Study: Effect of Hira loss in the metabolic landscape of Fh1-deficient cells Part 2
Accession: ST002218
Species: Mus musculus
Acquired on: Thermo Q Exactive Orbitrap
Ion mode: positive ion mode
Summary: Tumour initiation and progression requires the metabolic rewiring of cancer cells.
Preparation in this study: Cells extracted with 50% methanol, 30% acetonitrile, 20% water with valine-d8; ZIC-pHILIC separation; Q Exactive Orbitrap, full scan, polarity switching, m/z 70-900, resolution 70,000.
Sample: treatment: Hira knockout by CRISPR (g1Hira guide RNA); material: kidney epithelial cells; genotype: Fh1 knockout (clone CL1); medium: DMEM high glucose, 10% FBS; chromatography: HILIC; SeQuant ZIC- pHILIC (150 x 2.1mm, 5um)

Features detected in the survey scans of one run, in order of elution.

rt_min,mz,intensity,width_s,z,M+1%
5.05,135.037,1.4e5,10,-,-
5.05,103.058,1.4e5,16,-,-
5.07,212.105,4.8e5,11,-,-
5.07,150.009,3.3e5,8,-,-
5.07,205.082,2.7e5,36,-,-
5.07,220.118,1.8e5,34,-,-
5.09,432.201,1.4e5,9,-,-
5.11,119.016,2.9e5,21,-,-
5.13,177.069,1.2e6,23,1,9
5.13,216.066,2.5e5,50,-,-
5.13,111.055,2.3e5,59,-,-
5.13,657.255,1.3e5,13,-,-
5.18,146.060,1.1e6,8,1,12
5.18,212.061,1.7e5,23,-,-
5.22,176.092,2.1e5,21,-,-
5.22,219.076,2.0e5,15,-,-
5.22,218.092,1.5e5,16,-,-
5.24,123.055,9.4e5,53,1,9
5.24,227.079,9.2e5,19,1,16
5.24,158.081,1.9e5,53,-,-
5.24,375.202,1.4e5,21,-,-
5.26,98.984,5.2e5,18,-,-
5.26,246.124,2.7e5,19,-,-
5.26,170.117,2.3e5,19,-,-
5.26,398.174,1.8e5,19,-,-
5.26,189.067,1.6e5,16,-,-
5.26,587.307,1.5e5,18,-,-
5.28,409.187,1.5e6,14,1,19
5.28,144.081,7.0e5,18,-,-
5.28,118.065,6.3e5,19,-,-
5.28,206.095,3.7e5,18,-,-
5.28,194.102,3.4e5,18,-,-
5.28,243.053,2.4e5,18,-,-
5.28,222.097,2.3e5,31,-,-
5.28,438.166,2.0e5,18,-,-
5.30,146.060,1.3e6,11,-,-
5.30,132.081,7.1e5,16,1,16
5.30,199.105,3.5e5,16,-,-
5.30,443.229,3.4e5,16,1,25
5.30,460.149,2.7e5,25,-,-
5.30,431.169,2.4e5,16,-,-
5.30,426.187,1.7e5,14,-,-
5.30,212.012,1.4e5,25,-,-
5.32,205.107,3.4e5,9,-,-
5.32,170.060,3.1e5,16,-,-
5.32,188.079,2.6e5,18,-,-
5.32,205.105,2.1e5,9,-,-
5.32,531.098,1.4e5,16,-,-
5.32,215.023,1.4e5,33,-,-
5.34,249.061,4.4e5,24,1,14
5.34,157.061,4.0e5,31,-,-
5.34,138.055,3.4e5,28,-,-
5.34,455.167,2.3e5,55,-,-
5.37,223.108,1.2e6,19,-,-
5.37,102.128,1.1e6,37,-,-
5.37,123.055,8.1e5,34,-,-
5.37,221.092,4.9e5,15,-,-
5.37,204.087,4.9e5,55,-,-
5.37,130.065,4.4e5,19,-,-
5.37,86.060,4.1e5,117,-,-
5.37,111.066,3.1e5,156,-,-
5.37,175.086,2.9e5,16,-,-
5.37,74.096,2.6e5,122,-,-
5.37,157.076,2.3e5,5,-,-
5.37,257.124,2.0e5,37,-,-
5.37,186.076,1.9e5,48,-,-
5.37,143.073,1.6e5,19,-,-
5.39,224.113,3.3e5,23,-,-
5.39,228.098,2.9e5,35,-,-
5.39,212.127,1.9e5,24,-,-
5.39,212.180,1.5e5,13,-,-
5.39,246.095,1.4e5,28,-,-
5.43,98.984,5.1e5,11,-,-
5.43,401.195,1.4e5,43,-,-
5.47,88.076,5.8e5,10,-,-
5.47,134.081,1.5e5,19,-,-
5.49,204.134,3.3e5,29,-,-
5.49,129.102,1.7e5,27,-,-
5.49,427.154,1.5e5,49,-,-
5.53,315.158,6.4e5,45,1,14
5.53,342.202,2.2e5,45,-,-
5.53,266.074,1.7e5,21,-,-
5.55,112.051,5.0e5,20,-,-
5.55,146.980,2.8e5,125,-,-
5.55,258.108,2.3e5,39,-,-
5.58,88.076,5.6e5,23,-,-
5.58,276.196,4.5e5,62,-,-
5.58,477.162,2.3e5,19,-,-
5.58,405.200,1.6e5,30,-,-
5.62,79.021,8.5e5,10,-,-
5.62,182.048,4.2e5,25,-,-
5.62,105.074,2.6e5,45,-,-
5.62,212.062,1.5e5,18,-,-
5.64,125.107,1.4e5,42,-,-
5.64,455.181,1.4e5,19,-,-
5.68,210.134,8.8e5,50,-,-
5.70,286.661,1.4e5,11,-,-
5.72,148.097,1.5e6,29,1,9
5.74,98.984,4.9e5,31,-,-
5.76,276.119,1.4e5,38,-,-
5.79,212.105,4.8e5,62,-,-
5.81,212.065,2.6e5,8,-,-
5.81,212.128,2.3e5,15,-,-
5.83,80.131,1.2e6,6,-,-
5.83,786.599,1.4e5,35,-,-
5.85,118.096,1.8e5,21,-,-
5.85,256.165,1.6e5,87,-,-
5.85,212.009,1.5e5,18,-,-
5.87,118.081,5.3e5,10,-,-
5.87,446.084,3.9e5,36,-,-
5.87,127.050,1.7e5,20,-,-
5.89,73.084,4.9e5,9,-,-
5.89,118.123,1.6e5,8,-,-
5.91,188.054,5.8e5,16,-,-
5.91,329.174,2.6e5,31,-,-
5.91,306.181,1.5e5,13,-,-
5.93,166.072,1.4e6,20,1,9
5.93,79.021,1.1e6,21,-,-
5.93,244.079,5.0e5,55,-,-
5.93,377.195,4.4e5,15,-,-
5.93,464.249,3.6e5,34,-,-
5.93,203.139,2.8e5,18,-,-
5.93,373.138,1.9e5,6,-,-
5.93,410.184,1.6e5,35,-,-
5.95,444.087,4.3e5,36,1,26
5.95,430.255,3.1e5,31,1,27
5.95,421.200,1.7e5,13,-,-
5.95,448.081,1.7e5,31,-,-
5.97,520.311,3.1e5,36,-,-
5.97,422.238,1.8e5,33,-,-
6.00,224.113,3.2e5,20,-,-
6.00,177.087,2.5e5,20,-,-
6.00,97.040,2.1e5,97,-,-
6.00,144.102,1.6e5,21,-,-
6.02,228.123,7.0e5,38,-,-
6.02,500.296,6.3e5,36,-,-
6.02,193.134,2.3e5,108,-,-
6.02,162.050,2.2e5,25,-,-
6.02,126.131,2.0e5,19,-,-
6.02,80.049,1.6e5,29,-,-
6.04,88.076,4.8e5,5,-,-
6.04,193.095,4.7e5,31,-,-
6.04,261.144,2.2e5,43,-,-
6.04,357.202,1.5e5,24,-,-
6.04,154.086,1.4e5,14,-,-
6.06,130.086,1.5e6,18,1,7
6.06,130.159,5.7e5,23,-,-
6.06,300.201,1.5e5,94,-,-
6.06,117.091,1.3e5,79,-,-
6.08,118.082,9.9e5,14,-,-
6.08,118.091,8.3e5,23,-,-
6.08,119.083,5.8e5,20,-,-
6.08,257.074,4.7e5,18,-,-
6.08,118.073,3.3e5,11,-,-
6.08,118.099,3.3e5,20,-,-
6.08,118.093,2.6e5,13,-,-
6.08,79.125,2.2e5,19,-,-
6.08,118.102,1.6e5,8,-,-
6.10,118.052,3.9e5,19,-,-
6.10,501.300,2.2e5,34,-,-
6.10,270.148,2.1e5,19,-,-
6.12,125.130,1.2e6,21,-,-
6.12,118.090,6.7e5,23,-,-
6.12,505.221,2.4e5,33,1,20
6.12,468.162,2.1e5,19,-,-
6.12,109.076,2.1e5,33,-,-
6.12,760.583,1.8e5,8,-,-
6.14,96.081,4.3e5,21,-,-
6.14,118.101,2.1e5,9,-,-
6.14,170.100,1.9e5,9,-,-
6.14,208.162,1.9e5,11,-,-
6.16,167.163,7.7e5,24,1,11
6.16,174.149,4.9e5,18,1,10
6.16,422.184,2.2e5,35,-,-
6.16,103.125,1.8e5,19,-,-
6.16,239.149,1.6e5,146,-,-
6.16,170.084,1.4e5,8,-,-
6.18,99.055,1.7e5,92,-,-
6.18,127.133,1.6e5,19,-,-
6.18,452.137,1.4e5,15,-,-
6.21,212.106,4.4e5,29,-,-
6.21,384.180,2.2e5,40,-,-
6.23,508.347,2.2e5,16,1,36
6.23,337.224,1.5e5,10,-,-
6.27,364.268,6.9e5,23,1,22
6.27,381.180,3.7e5,30,-,-
6.27,168.069,1.4e5,15,-,-
6.27,128.071,1.4e5,13,-,-
6.27,212.109,1.3e5,13,-,-
6.29,244.094,7.0e5,39,1,11
6.29,98.984,5.3e5,8,-,-
6.29,171.090,2.8e5,26,-,-
6.29,101.071,1.7e5,73,-,-
6.29,125.090,1.5e5,30,-,-
6.29,115.075,1.5e5,19,-,-
6.31,122.071,2.1e5,20,-,-
6.31,125.071,2.1e5,25,-,-
6.31,172.096,1.9e5,30,-,-
6.31,477.309,1.4e5,35,-,-
6.33,192.074,5.1e5,29,-,-
6.33,117.068,2.1e5,6,-,-
6.35,70.065,1.1e6,6,-,-
6.37,116.065,5.7e5,24,-,-
6.37,98.984,5.0e5,5,-,-
6.37,147.076,2.1e5,21,-,-
6.44,146.165,5.2e5,176,-,-
6.44,163.053,4.1e5,60,-,-
6.44,116.036,3.2e5,8,-,-
6.44,216.066,1.7e5,29,-,-
6.46,116.104,3.0e5,14,-,-
6.46,204.123,2.2e5,5,-,-
6.48,116.074,7.6e5,13,-,-
6.48,160.097,3.6e5,35,-,-
6.48,160.034,2.0e5,23,-,-
6.48,371.122,1.4e5,21,-,-
6.52,428.239,1.7e5,15,-,-
6.54,131.081,1.5e6,21,-,-
6.54,518.296,4.5e5,25,1,43
6.54,156.102,3.0e5,15,-,-
6.54,431.197,2.4e5,204,-,-
6.56,104.071,1.6e6,9,-,-
6.56,90.091,7.4e5,19,-,-
6.56,446.065,1.8e5,29,-,-
6.56,203.139,1.6e5,29,-,-
6.58,157.097,1.4e6,26,1,9
6.58,354.202,7.2e5,29,-,-
6.58,442.071,6.8e5,24,1,16
6.58,498.281,5.4e5,25,1,25
6.58,116.105,4.9e5,13,-,-
6.58,309.148,4.8e5,32,-,-
6.58,116.037,4.4e5,13,-,-
6.58,116.082,3.8e5,23,-,-
6.58,116.063,3.5e5,11,-,-
6.58,283.123,1.8e5,23,-,-
6.58,138.053,1.7e5,16,-,-
6.58,112.087,1.5e5,126,-,-
6.60,141.113,5.8e5,160,-,-
6.60,231.134,3.8e5,21,-,-
6.60,547.072,1.4e5,6,-,-
6.63,116.062,3.3e5,21,-,-
6.63,116.085,3.2e5,13,-,-
6.63,288.203,3.1e5,49,-,-
6.63,156.102,2.5e5,11,-,-
6.63,335.985,1.4e5,10,-,-
6.65,355.206,1.7e5,8,-,-
6.67,146.092,1.6e5,11,-,-
6.67,438.379,1.4e5,39,-,-
6.69,282.119,9.1e5,25,-,-
6.69,117.068,6.9e5,11,-,-
6.69,116.036,4.8e5,11,-,-
6.69,116.083,4.1e5,14,-,-
6.69,462.233,2.2e5,30,-,-
6.69,116.079,2.2e5,19,-,-
6.71,116.058,4.9e5,10,-,-
6.71,116.106,3.7e5,8,-,-
6.71,116.087,1.9e5,13,-,-
6.71,125.107,1.4e5,33,-,-
6.73,116.075,1.1e6,15,-,-
6.73,433.283,1.4e5,44,-,-
6.75,88.076,5.1e5,6,-,-
6.75,98.984,4.9e5,23,-,-
6.75,354.285,1.4e5,129,-,-
6.77,150.058,2.2e5,14,-,-
6.77,100.112,1.8e5,44,-,-
6.77,218.113,1.7e5,37,-,-
6.79,157.170,3.1e5,152,-,-
6.83,195.123,2.5e5,275,-,-
6.86,116.076,4.2e5,30,-,-
6.86,113.107,4.1e5,16,-,-
6.86,143.081,1.4e5,43,-,-
6.88,88.076,5.1e5,8,-,-
6.88,118.123,1.6e5,16,-,-
6.92,279.159,2.7e5,166,-,-
6.96,146.081,1.4e6,23,1,9
6.96,98.984,5.6e5,16,-,-
6.96,344.034,1.9e5,62,-,-
6.98,342.202,2.4e5,23,-,-
7.00,284.099,2.5e5,18,-,-
7.00,486.281,1.4e5,20,-,-
7.05,298.097,4.3e5,61,-,-
7.09,423.182,9.8e5,35,1,17
7.09,315.158,7.0e5,31,1,15
7.09,401.195,2.1e5,18,-,-
7.11,88.076,4.9e5,8,-,-
7.13,261.121,2.1e5,46,-,-
7.15,185.128,1.5e5,44,-,-
7.17,292.035,2.9e5,35,-,-
7.17,382.200,2.3e5,44,-,-
7.19,98.984,5.6e5,10,-,-
7.21,244.129,5.6e5,59,-,-
7.21,212.063,3.1e5,6,-,-
7.21,183.101,1.4e5,63,-,-
7.21,294.032,1.3e5,29,-,-
7.23,212.124,2.6e5,6,-,-
7.23,153.139,1.4e5,13,-,-
7.26,79.021,9.2e5,7,-,-
7.26,88.076,5.4e5,14,-,-
7.26,339.158,1.4e5,16,-,-
7.28,203.103,5.9e5,59,1,13
7.28,189.123,4.7e5,35,-,-
7.30,98.984,5.2e5,5,-,-
7.30,332.185,2.7e5,85,-,-
7.30,503.123,2.1e5,9,-,-
7.32,136.112,2.0e5,55,-,-
7.32,310.130,1.7e5,17,-,-
7.32,394.352,1.5e5,11,-,-
7.34,123.084,1.4e6,19,-,-
7.34,212.103,5.7e5,26,-,-
7.34,174.033,3.2e5,40,-,-
7.34,212.127,2.8e5,30,-,-
7.34,212.010,2.5e5,11,-,-
7.34,209.069,1.8e5,29,-,-
7.36,257.149,4.3e5,73,-,-
7.36,236.073,4.0e5,34,-,-
7.36,212.109,3.2e5,56,-,-
7.36,213.121,2.7e5,50,-,-
7.38,213.094,6.4e5,58,-,-
7.38,235.080,6.1e5,34,1,9
7.38,162.118,2.5e5,21,-,-
7.38,339.620,2.2e5,10,-,-
7.38,212.070,1.7e5,16,-,-
7.38,361.222,1.6e5,44,-,-
7.38,215.102,1.5e5,11,-,-
7.40,88.112,3.7e5,20,-,-
7.40,394.189,2.4e5,9,-,-
7.40,254.994,1.4e5,25,-,-
7.42,203.052,1.1e6,21,-,-
7.42,193.095,9.3e5,39,1,12
7.42,98.984,6.3e5,19,-,-
7.42,212.013,2.0e5,19,-,-
7.42,349.117,1.6e5,24,-,-
7.42,422.184,1.4e5,15,-,-
7.44,182.071,7.2e5,32,-,-
7.44,420.213,4.6e5,21,1,29
7.44,204.087,4.5e5,26,-,-
7.44,127.039,3.8e5,25,-,-
7.44,182.013,2.5e5,16,-,-
7.44,275.103,2.4e5,25,-,-
7.44,168.069,1.9e5,16,-,-
7.44,401.247,1.8e5,6,-,-
7.44,386.146,1.5e5,7,-,-
7.46,250.051,1.2e6,34,1,13
7.46,212.106,9.0e5,37,-,-
7.46,347.170,3.5e5,46,-,-
7.46,212.078,2.2e5,37,-,-
7.46,163.060,2.2e5,17,-,-
7.46,184.073,2.2e5,30,-,-
7.46,270.148,1.3e5,11,-,-
7.48,180.087,1.4e6,22,-,-
7.48,393.169,8.8e5,27,1,23
7.48,91.054,6.6e5,11,-,-
7.48,145.049,6.3e5,22,-,-
7.48,88.076,5.3e5,11,-,-
7.48,212.081,3.8e5,46,-,-
7.48,164.116,3.5e5,25,-,-
7.48,162.076,2.2e5,17,-,-
7.48,162.104,1.9e5,24,-,-
7.48,89.071,1.6e5,7,-,-
7.48,148.043,1.5e5,21,-,-
7.48,318.154,1.3e5,7,-,-
7.50,256.165,2.2e5,46,-,-
7.50,172.097,2.1e5,7,-,-
7.50,186.076,1.7e5,14,-,-
7.50,212.112,1.6e5,32,-,-
7.52,149.023,4.4e5,116,-,-
7.52,248.124,4.2e5,39,-,-
7.52,437.133,3.5e5,25,-,-
7.52,158.081,3.3e5,25,-,-
7.52,365.207,2.9e5,60,-,-
7.52,144.065,2.1e5,6,-,-
7.52,215.023,1.6e5,5,-,-
7.55,95.049,6.3e5,12,-,-
7.55,198.097,5.7e5,19,-,-
7.55,184.088,4.6e5,29,-,-
7.55,85.028,3.3e5,22,-,-
7.55,182.055,3.3e5,6,-,-
7.55,354.035,2.3e5,26,-,-
7.55,163.110,2.2e5,19,-,-
7.55,136.070,2.1e5,12,-,-
7.55,150.055,1.6e5,10,-,-
7.55,222.170,1.4e5,6,-,-
7.55,168.066,1.4e5,15,-,-
7.57,109.065,2.2e5,15,-,-
7.57,108.081,1.4e5,34,-,-
7.59,91.054,9.5e5,6,-,-
7.59,136.062,3.7e5,9,-,-
7.59,107.049,3.1e5,14,-,-
7.59,182.099,1.8e5,25,-,-
7.59,212.073,1.6e5,20,-,-
7.59,160.076,1.5e5,26,-,-
7.59,97.028,1.4e5,10,-,-
7.61,182.075,1.2e6,26,-,-
7.61,183.079,8.0e5,31,-,-
7.61,148.047,6.9e5,21,-,-
7.61,193.134,2.7e5,54,-,-
7.61,136.081,2.3e5,10,-,-
7.61,182.112,2.0e5,19,-,-
7.61,142.948,1.6e5,25,-,-
7.61,188.070,1.6e5,19,-,-
7.61,392.287,1.5e5,19,-,-
